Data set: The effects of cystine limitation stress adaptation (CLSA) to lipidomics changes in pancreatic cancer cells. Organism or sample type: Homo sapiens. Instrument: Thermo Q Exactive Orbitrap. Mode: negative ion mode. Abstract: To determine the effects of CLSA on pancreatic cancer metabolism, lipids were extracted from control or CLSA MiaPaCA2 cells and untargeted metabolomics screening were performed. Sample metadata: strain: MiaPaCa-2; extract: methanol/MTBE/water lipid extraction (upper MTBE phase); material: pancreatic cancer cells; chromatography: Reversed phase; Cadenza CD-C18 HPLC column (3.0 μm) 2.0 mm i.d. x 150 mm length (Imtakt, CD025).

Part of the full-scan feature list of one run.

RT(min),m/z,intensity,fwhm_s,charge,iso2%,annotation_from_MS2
0.43,174.9569,9.5e5,24,-,-,
0.49,235.9265,2.2e6,8,-,-,
0.49,249.9784,9.1e5,8,-,-,
0.49,352.8541,7.8e5,8,-,-,
0.95,174.9569,1.0e6,29,1,-,
1.14,158.9763,7.6e5,11,-,-,
1.42,174.9569,1.1e6,43,-,-,
1.75,231.9320,3.0e6,10,-,-,
1.79,237.0919,7.9e5,9,-,-,
1.84,248.9607,2.9e7,10,1,-,
1.84,180.9739,1.6e7,10,1,-,
1.84,316.9483,1.6e7,10,-,-,
1.84,384.9359,8.7e6,10,-,-,
1.84,306.9194,8.1e6,10,-,-,
1.84,238.9321,7.4e6,10,-,-,
1.84,248.9734,6.3e6,12,-,-,
1.84,374.9071,5.4e6,10,-,-,
1.84,452.9234,5.3e6,10,-,-,
1.84,442.8947,4.0e6,10,-,-,
1.84,520.9105,3.3e6,10,-,-,
1.84,308.9165,2.7e6,10,-,-,
1.84,510.8817,2.7e6,10,-,-,
1.84,296.8906,2.2e6,10,-,-,
1.84,240.9291,2.2e6,10,-,-,
1.84,578.8705,2.1e6,10,-,-,
1.84,364.8784,2.1e6,10,-,-,
1.84,170.9451,1.9e6,10,-,-,
1.84,358.0833,1.8e6,10,-,-,
1.84,432.8659,1.7e6,10,-,-,
1.84,298.8876,1.6e6,10,-,-,
1.84,376.9039,1.6e6,10,-,-,
1.84,500.8530,1.3e6,10,-,-,
1.84,434.8629,1.2e6,10,-,-,
1.84,228.9032,1.1e6,10,-,-,
1.84,366.8753,1.0e6,10,-,-,
1.84,568.8419,9.4e5,10,-,-,
1.84,656.8874,9.4e5,10,-,-,
1.84,636.8301,9.3e5,10,-,-,
1.84,230.9002,7.9e5,10,-,-,
1.90,588.8990,1.9e6,10,-,-,
1.90,252.0129,1.7e6,12,-,-,
1.90,168.0675,8.2e5,12,-,-,
1.90,294.9537,8.1e5,12,-,-,
1.95,226.9666,1.2e6,15,-,-,
1.95,144.0464,1.2e6,19,-,-,
1.95,429.0811,9.3e5,12,-,-,
1.95,164.0726,7.9e5,15,-,-,
1.99,158.9794,3.5e6,24,1,14,
1.99,187.0983,2.3e6,18,1,-,
1.99,189.1140,1.3e6,12,-,-,
1.99,158.9764,1.1e6,21,-,-,
1.99,211.0982,8.4e5,14,-,-,
2.04,145.0880,3.5e6,24,1,-,
2.04,249.0230,1.6e6,14,-,-,
2.04,185.0827,1.3e6,21,1,-,
2.04,171.1036,8.4e5,17,-,-,
2.04,251.0963,7.8e5,11,-,-,
2.04,221.0824,7.3e5,18,-,-,
2.04,201.1139,7.1e5,21,-,-,C10H17O4-
2.10,197.8086,6.3e6,9,-,-,
2.10,195.8116,4.7e6,9,-,-,
2.10,199.8057,2.5e6,9,-,-,
2.10,159.1036,1.8e6,14,-,-,
2.10,257.8194,1.4e6,9,-,-,
2.10,447.1667,1.0e6,15,-,-,
2.10,160.8429,9.1e5,12,-,-,
2.10,205.8403,8.9e5,9,-,-,
2.10,162.8400,8.6e5,9,-,-,
2.10,207.8373,7.3e5,9,-,-,
2.14,420.2511,5.1e6,15,1,-,
2.14,173.1191,2.4e6,19,1,-,
2.14,253.1448,1.5e6,19,1,-,C14H21O4-
2.14,295.1554,7.3e5,15,-,-,
2.14,410.2223,7.1e5,12,-,-,
2.14,407.2659,7.1e5,15,-,-,
2.19,187.1347,1.3e6,24,1,-,C10H19O3-
2.19,283.1917,9.9e5,21,1,-,
2.19,309.1711,8.2e5,14,-,-,C17H25O5-
2.25,285.2074,1.6e6,16,1,-,
2.30,293.1761,2.3e6,12,1,-,
2.30,287.2230,2.2e6,16,1,-,C16H31O4-
2.30,239.1294,1.5e6,12,1,-,
2.30,527.2710,7.7e5,12,-,-,C23H43O13-
2.34,431.1846,5.2e6,12,1,-,
2.34,241.1450,1.3e6,21,1,-,
2.34,421.1559,1.2e6,12,1,31,
2.34,448.1747,9.7e5,15,-,-,
2.34,499.1717,8.3e5,12,-,-,
2.39,194.0829,1.7e6,15,-,-,
2.45,389.2552,8.5e5,16,1,-,
2.45,387.2395,8.0e5,18,1,-,
2.50,388.1561,1.3e6,13,1,-,
2.55,145.0516,1.9e6,108,-,-,
2.57,394.2969,1.3e7,14,1,4,
2.57,154.9752,9.0e5,99,-,-,
2.57,265.1480,8.4e5,16,1,-,
2.61,174.9569,1.6e6,49,1,-,
2.61,313.2388,1.2e6,22,1,-,C18H33O4-
2.64,269.2123,5.3e6,19,1,1,C16H29O3-
2.73,267.1966,1.2e7,15,1,1,C16H27O3-
2.73,313.2025,1.5e6,18,1,-,
2.77,315.2545,1.9e6,17,1,-,
2.77,358.9768,1.1e6,13,1,93,
2.77,332.2083,7.3e5,18,1,-,
2.81,158.9763,1.6e6,13,-,-,
2.87,271.2280,1.0e6,29,1,-,C16H31O3-
2.90,498.2630,8.4e5,16,1,-,LPE 20:5; C25H42NO7P [M-H]-
3.00,305.1893,7.6e6,17,1,32,
3.00,368.1852,8.9e5,17,1,37,
3.04,174.9569,1.3e6,89,-,-,
3.08,231.9321,1.8e6,23,-,-,
3.21,250.1452,9.1e5,16,1,-,
3.26,524.2785,6.0e6,19,1,5,LPE 22:6; C27H44NO7P [M-H]-
3.26,512.2998,8.6e5,14,1,-,
3.30,588.3321,1.0e6,22,1,-,
3.35,422.3283,5.8e6,15,1,4,
3.35,325.1847,8.7e5,25,1,-,
3.35,784.9994,7.6e5,17,-,-,
3.39,538.3151,2.8e6,15,1,6,
3.48,500.2787,1.1e7,18,1,5,
3.48,293.1795,8.4e5,15,1,-,
3.52,297.2438,3.4e6,19,1,-,
3.57,295.2282,7.4e6,20,1,2,
3.57,243.1968,1.3e6,13,1,-,
3.57,341.2339,1.1e6,24,1,-,C19H33O5-
3.61,526.2943,3.4e6,21,1,-,LPE 22:5; C27H46NO7P [M-H]-
3.69,231.9321,3.5e6,11,-,-,
3.69,235.9266,1.1e6,11,-,-,
3.82,264.1606,8.5e5,34,1,-,
3.86,158.9764,2.1e6,18,1,-,
3.86,144.9244,1.0e6,18,-,-,
4.12,333.2206,5.0e6,19,1,31,
4.17,199.1710,8.9e5,16,1,-,
4.21,158.9764,2.9e6,25,-,-,
4.21,344.0938,1.3e6,11,1,-,
4.21,299.0959,1.2e6,11,-,-,
4.36,540.3308,1.5e6,17,-,-,
4.45,144.9244,8.7e5,22,-,-,
4.49,681.3007,8.0e6,20,1,9,
4.53,528.3097,1.8e6,18,1,-,LPE 22:4; C27H48NO7P [M-H]-
4.53,566.3480,1.7e6,18,-,-,
4.53,447.2758,8.1e5,22,1,-,
4.67,297.2438,1.2e6,19,1,-,
4.77,540.3307,8.4e6,15,1,6,
4.80,478.2945,1.9e6,16,1,-,LPE 18:1; C23H46NO7P [M-H]-
4.84,373.2602,1.4e6,16,1,-,
4.89,409.3442,8.8e5,17,1,-,
4.92,566.3481,2.6e6,17,1,6,LPC 18:1; C26H52NO7P [M+HCOO]-
4.92,423.2759,2.0e6,17,1,6,
4.97,158.9764,1.8e6,17,-,-,
5.02,452.2789,1.2e6,16,1,-,LPE 16:0; C21H44NO7P [M-H]-
5.20,449.2916,7.6e5,16,1,-,
5.32,399.2759,1.1e6,17,1,-,
5.46,524.3361,9.0e5,19,1,7,C25H51NO8P-
5.82,526.3517,2.2e6,14,1,5,C25H53NO8P-
5.82,664.4220,1.2e6,18,1,9,
5.85,144.9244,7.3e5,9,-,-,
5.91,436.2841,1.2e6,17,1,-,C21H43NO6P-
6.20,438.2997,2.4e6,17,1,4,
6.50,174.9569,1.3e6,323,-,-,
6.54,227.2022,2.5e6,14,1,-,
6.54,173.0463,2.0e6,19,1,-,C7H9O5-
6.54,273.0981,1.2e6,25,1,-,C12H17O7-
6.54,273.2073,9.6e5,17,1,-,
6.54,419.1931,7.7e5,23,1,-,
6.58,158.9764,5.6e6,23,1,2,
6.58,372.1252,2.2e6,19,1,-,
6.58,327.1274,1.7e6,17,-,-,
6.58,554.3298,1.2e6,14,1,15,
6.79,144.9244,9.1e5,29,-,-,
6.92,398.1410,7.6e5,14,1,-,
7.43,375.2758,3.5e6,18,1,3,
7.43,365.2470,2.2e6,11,1,29,
7.43,231.9321,1.5e6,11,-,-,
7.43,248.9608,9.6e5,11,-,-,
7.43,235.9265,8.5e5,15,-,-,
7.46,158.9763,3.2e6,19,-,-,
7.74,401.2915,7.8e6,20,1,4,
7.74,418.2817,8.3e5,21,1,-,
7.78,391.2627,1.2e6,21,-,-,
7.86,568.3636,1.9e6,20,1,7,
8.01,158.9764,3.2e6,30,-,-,
8.05,375.2759,9.7e5,19,1,-,
8.28,144.9244,7.6e5,28,-,-,
8.35,480.3101,2.0e6,20,1,5,
9.09,552.3670,7.0e5,21,1,-,
9.45,929.3643,9.7e5,21,1,19,
9.84,231.9321,1.2e6,20,-,-,
9.87,464.3153,1.3e6,15,1,6,C23H47NO6P-
9.87,485.3489,7.4e5,20,1,-,
9.99,158.9763,1.1e6,23,-,-,
10.29,466.3310,8.8e5,15,1,-,C23H49NO6P-
10.44,235.9265,1.0e6,10,-,-,
10.44,144.9244,7.6e5,10,-,-,
10.56,158.9764,3.6e6,24,-,-,
10.56,355.1587,3.0e6,12,-,-,
10.56,400.1565,7.5e5,21,1,-,
10.61,231.9320,4.6e6,14,-,-,
10.61,339.2099,9.8e5,12,-,-,
10.61,610.3936,9.2e5,14,1,-,
10.61,407.1933,7.0e5,21,-,-,
10.67,255.2332,1.2e7,14,1,-,
10.67,301.2388,6.5e6,14,1,-,C17H33O4-
10.67,173.0463,4.1e6,18,1,-,C7H9O5-
10.67,511.4735,2.9e6,14,1,-,C32H63O4-
10.67,499.3645,2.9e6,14,1,-,
10.67,273.0981,2.4e6,18,1,-,C12H17O7-
10.67,317.1247,1.6e6,32,1,-,
10.67,231.0877,1.4e6,18,1,-,
10.67,419.1930,1.4e6,21,1,-,
10.67,245.1033,1.3e6,18,1,-,C11H17O6-
10.67,435.1880,1.2e6,24,-,-,
10.67,391.1619,1.2e6,18,-,-,
10.67,289.1295,1.2e6,24,-,-,
10.67,204.9737,1.0e6,14,-,-,
10.67,161.0464,1.0e6,15,-,-,
10.67,463.2193,9.4e5,18,-,-,
10.67,345.1561,9.1e5,21,1,-,
10.67,248.9607,8.5e5,27,-,-,
10.67,981.1830,8.4e5,15,-,-,
10.67,331.1403,8.3e5,18,-,-,
10.67,299.9196,8.2e5,12,-,-,
10.67,375.1666,8.2e5,24,1,-,
10.67,273.1344,8.0e5,24,-,-,
10.67,333.1196,7.6e5,21,-,-,
10.67,361.1510,7.5e5,27,1,-,
10.76,281.2488,4.1e6,15,1,-,
10.81,327.2545,2.0e6,19,1,-,C19H35O4-
11.32,144.9244,7.9e5,11,-,-,
11.47,403.3071,2.2e6,14,1,-,
11.66,449.2947,9.5e5,14,-,-,
11.78,158.9764,2.2e6,34,1,-,
11.83,655.4451,1.4e6,15,1,-,
11.88,403.3071,2.2e7,13,1,4,
11.88,393.2783,5.4e6,13,1,27,
11.88,420.2973,4.9e6,13,1,-,
11.88,173.0462,3.4e6,15,1,-,C7H9O5-
11.88,145.0516,3.1e6,23,1,-,
11.88,723.5991,1.3e6,13,-,-,
11.88,215.0929,1.2e6,29,1,-,
11.88,231.0878,1.0e6,18,1,-,C10H15O6-
11.88,245.1032,9.9e5,15,-,-,C11H17O6-
11.88,259.1187,9.5e5,20,1,-,
11.88,201.0775,8.3e5,66,-,-,
11.88,143.0723,8.1e5,18,-,-,
12.34,669.4608,2.2e6,9,1,11,
12.47,465.3050,5.8e6,11,1,3,
12.97,235.9265,9.2e5,11,-,-,
13.03,492.3465,4.7e6,12,1,5,C25H51NO6P-
13.15,527.3955,9.1e5,12,1,-,
13.49,158.9764,1.8e6,22,1,-,
13.54,283.2645,1.6e7,13,1,-,
13.54,329.2702,9.2e6,13,1,-,
13.54,567.5376,5.4e6,13,-,-,C36H71O4-
13.54,231.9321,2.8e6,13,-,-,
13.54,173.0463,2.8e6,17,1,-,C7H9O5-
13.54,273.0981,1.4e6,17,1,-,C12H17O7-
13.54,248.9608,1.0e6,19,-,-,
13.54,245.1033,9.8e5,17,1,-,C11H17O6-
13.54,231.0878,9.5e5,17,1,-,
13.54,435.1881,8.0e5,19,-,-,
13.54,383.1901,7.9e5,13,-,-,
13.54,204.9738,7.0e5,15,-,-,
13.60,725.4283,8.5e5,13,-,-,PI 26:0; C35H67O13P [M-H]-
14.04,231.9321,1.2e6,15,-,-,
14.04,780.5088,1.1e6,10,1,-,
14.54,593.4074,9.7e5,10,1,-,
14.83,417.3018,1.5e6,11,-,-,
14.97,836.5729,1.3e6,11,1,15,
14.97,862.5882,6.9e5,28,1,-,
15.15,839.4997,1.2e6,11,1,-,
15.19,820.5758,3.1e6,11,1,16,
15.35,397.3331,7.8e5,12,1,-,C24H45O4-
15.48,922.5663,8.5e5,15,1,-,
15.53,231.9321,2.9e6,12,-,-,
15.53,235.9265,1.4e6,12,-,-,
15.53,732.5224,9.1e5,15,1,-,
15.53,249.9784,8.1e5,12,-,-,
15.59,657.2288,3.5e6,13,-,-,
15.59,753.4619,2.8e6,13,1,12,
15.59,158.9764,1.9e6,15,1,-,
15.59,173.0463,1.7e6,20,-,-,
15.64,772.5192,8.4e5,15,1,-,
15.74,805.4925,1.2e6,15,1,10,C41H75O13P [M-H]-
15.74,855.5098,9.1e5,12,1,-,
15.79,798.5342,1.3e6,15,1,15,
15.90,822.5339,1.8e6,23,1,-,
15.95,898.5665,3.3e6,12,1,21,
16.04,848.5517,5.1e6,16,1,19,
16.08,924.5817,1.2e6,10,1,-,
16.12,231.9321,1.0e6,13,-,-,
16.23,794.5606,1.6e6,12,1,-,
16.31,810.5122,2.3e6,11,1,-,PE 42:10; C47H74NO8P [M-H]-
16.31,881.5249,7.5e5,31,1,26,
16.41,874.5668,3.1e6,17,1,18,
16.47,760.5536,7.2e5,12,1,-,
16.52,760.4977,4.0e6,11,1,14,
16.60,722.5017,1.9e7,9,1,10,
16.60,719.5385,1.8e7,11,1,10,SM 32:1;O2; C37H75N2O6P [M+HCOO]-
16.60,798.5342,3.1e6,12,1,9,
16.60,900.5820,2.0e6,12,1,17,C50H82NO8P [M+HCOO]-
16.67,748.5192,3.3e7,10,1,12,
16.67,824.5492,8.0e6,10,1,16,
16.67,643.4372,7.5e5,12,-,-,PA 32:2; C35H65O8P [M-H]-
16.67,869.5246,7.0e5,8,-,-,
16.71,878.5909,1.0e6,10,1,-,
16.73,774.5344,3.3e7,14,1,12,
16.73,842.5235,7.6e5,22,-,-,
16.76,745.5537,1.8e7,9,1,13,SM 34:2;O2; C39H77N2O6P [M+HCOO]-
16.85,786.5122,1.5e6,13,1,13,C45H74NO8P [M-H]-
16.85,564.4048,9.0e5,11,-,-,LPE 24:0; C29H60NO7P [M-H]-
16.85,904.6059,8.2e5,11,-,-,
16.89,231.9320,5.1e6,14,-,-,
16.95,850.5672,3.7e6,33,-,-,
16.95,862.5669,7.6e5,17,1,-,
16.95,812.5269,7.2e5,9,1,-,PE 42:9; C47H76NO8P [M-H]-
16.99,876.5824,1.9e6,11,1,-,
16.99,907.5398,1.8e6,13,1,17,C49H80O13P-
16.99,710.4807,8.3e5,14,-,-,
17.04,800.5498,1.9e7,14,1,13,
17.04,235.9265,3.3e6,20,-,-,
17.04,249.9784,2.2e6,20,-,-,
17.04,881.5248,1.0e6,11,1,-,
17.08,736.4955,8.9e6,14,1,10,PE 36:5; C41H72NO8P [M-H]-
17.08,832.5177,1.9e6,14,1,-,
17.08,660.4637,1.5e6,11,1,-,
17.08,716.5359,7.9e5,11,-,-,
17.13,686.4810,7.4e6,12,1,9,
17.13,778.5086,1.8e6,12,1,-,
17.13,806.5024,1.4e6,12,-,-,
17.19,851.5706,2.2e6,30,1,-,
17.19,678.3128,1.2e6,13,-,-,
17.24,824.5494,7.7e6,13,1,-,
17.29,877.5859,8.1e5,15,1,-,
17.35,762.5118,2.3e6,12,1,-,PE 38:6; C43H74NO8P [M-H]-
17.35,721.5540,7.1e5,12,-,-,
17.40,826.5647,7.6e6,22,1,14,
17.44,883.5403,8.4e7,11,1,17,
17.44,712.4962,6.8e6,11,1,13,PE 34:3; C39H72NO8P [M-H]-
17.44,685.2618,4.7e6,8,1,-,
17.44,231.9320,3.3e6,15,-,-,
17.44,158.9763,1.9e6,11,-,-,
17.44,425.3644,1.1e6,9,-,-,
17.44,951.5297,1.0e6,11,-,-,
17.49,857.5251,3.2e7,12,1,16,
17.49,833.5230,2.8e7,13,1,15,PI 34:2; C43H79O13P [M-H]-
17.49,909.5554,4.8e6,10,1,16,C49H83O13P [M-H]-
17.49,838.5690,2.0e6,12,1,-,
17.49,812.5505,1.5e6,10,1,-,
17.49,1151.7112,1.3e6,12,1,-,
17.49,781.4925,1.2e6,10,-,-,C39H75O13P [M-H]-
17.53,736.5181,7.6e6,11,1,-,
17.57,807.5078,8.0e6,16,1,14,C41H77O13P [M-H]-
17.60,733.5539,1.3e7,11,1,11,
17.60,762.5384,9.7e6,13,1,11,
17.60,788.5510,7.7e6,14,1,16,
17.63,758.5036,3.0e6,11,1,-,
17.63,736.4941,2.4e6,9,1,-,PE 36:5; C41H72NO8P [M-H]-
17.63,762.5082,1.3e6,7,-,-,
17.63,782.5004,8.9e5,17,1,-,
17.67,754.5087,3.4e6,9,1,11,
17.67,708.5227,1.5e6,9,1,-,
17.67,383.3537,8.3e5,9,-,-,C24H47O3-
17.72,732.4857,3.6e6,12,1,12,
17.72,780.5239,1.5e6,12,1,-,
17.72,902.5980,8.3e5,10,1,-,
17.75,745.5068,1.5e6,12,1,16,C40H75O10P [M-H]-
17.75,769.5078,8.9e5,10,1,-,
17.80,876.5823,2.2e7,14,1,16,
17.83,859.5406,6.1e6,15,1,15,
17.83,719.4924,1.3e6,17,-,-,
17.83,720.4974,9.4e5,11,1,-,
17.86,850.5672,3.9e7,13,1,20,
17.86,814.5659,3.6e6,12,1,15,
17.86,918.5536,7.8e5,15,1,-,
17.91,750.5128,1.9e6,10,1,13,C42H74NO8P [M-H]-
17.91,145.0516,1.8e6,92,-,-,
17.91,738.5114,1.8e6,27,1,-,
17.96,774.5349,2.7e6,12,1,-,
17.96,784.5191,1.3e6,15,1,16,
18.00,700.4965,2.0e6,12,1,-,C38H72NO8P [M-H]-
18.00,758.5033,1.9e6,15,1,-,
18.11,554.4807,6.8e6,13,-,-,C33H64NO5-
18.11,836.5880,1.3e6,16,1,-,
18.11,745.5062,9.0e5,13,-,-,
18.11,792.5235,8.8e5,17,-,-,
18.17,747.5691,2.9e6,11,-,-,
18.22,788.5282,2.7e7,14,1,15,PE 40:7; C45H76NO8P [M-H]-
18.22,885.5557,5.3e6,11,1,12,C47H83O13P [M-H]-
18.22,580.4961,5.1e6,11,-,-,C35H66NO5-
18.26,762.5133,2.1e7,11,1,17,
18.26,810.5704,4.6e6,9,1,-,
18.26,736.4956,1.6e6,13,1,-,PE 36:5; C41H72NO8P [M-H]-
18.26,897.5556,1.4e6,11,1,-,C48H83O13P [M-H]-
18.29,852.5827,4.1e7,14,1,16,
18.29,878.5978,1.1e7,9,1,16,
18.32,869.5619,1.0e6,13,1,-,
18.32,746.5153,8.7e5,19,1,-,
18.35,826.5648,5.7e7,8,1,15,
18.35,847.5407,1.4e6,13,1,-,
